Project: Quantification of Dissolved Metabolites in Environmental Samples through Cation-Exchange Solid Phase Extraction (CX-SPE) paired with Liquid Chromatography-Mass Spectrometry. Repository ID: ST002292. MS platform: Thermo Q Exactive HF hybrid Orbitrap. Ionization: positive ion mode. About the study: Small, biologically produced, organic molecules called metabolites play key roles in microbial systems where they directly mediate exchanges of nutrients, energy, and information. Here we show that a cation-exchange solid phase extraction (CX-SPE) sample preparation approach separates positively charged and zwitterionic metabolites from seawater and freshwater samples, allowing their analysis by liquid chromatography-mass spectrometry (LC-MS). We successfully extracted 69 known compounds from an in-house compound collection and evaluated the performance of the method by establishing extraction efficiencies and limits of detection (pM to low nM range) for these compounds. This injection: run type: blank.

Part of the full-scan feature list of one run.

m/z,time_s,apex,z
133.063,602,2.6e4,-
126.078,602,2.5e4,-
108.081,602,1.4e4,-
97.065,602,1.4e4,-
539.227,603,6.8e4,-
487.079,603,4.1e4,-
128.057,603,3.3e4,-
348.133,603,2.8e4,-
121.076,603,1.7e4,-
229.072,603,1.6e4,-
154.086,603,1.6e4,-
413.266,603,1.6e4,-
61.042,603,1.6e4,-
151.033,603,1.5e4,-
304.176,603,1.5e4,-
536.165,603,1.5e4,-
256.264,603,1.5e4,-
150.112,603,1.4e4,-
167.107,603,1.3e4,-
120.066,604,7.1e4,-
275.991,604,6.9e4,-
335.158,604,1.8e4,-
128.071,604,1.5e4,-
160.133,604,1.3e4,-
157.170,606,2.2e4,-
127.050,606,1.6e4,-
227.206,606,1.6e4,-
147.984,606,1.5e4,-
141.102,607,1.4e4,-
105.034,607,1.3e4,-
170.118,608,2.2e4,-
227.175,608,2.1e4,-
98.097,608,1.6e4,-
379.591,608,1.5e4,-
227.139,609,1.6e4,-
230.150,609,1.6e4,-
269.035,609,1.5e4,-
151.050,609,1.4e4,-
242.223,610,2.2e4,-
397.974,610,2.0e4,-
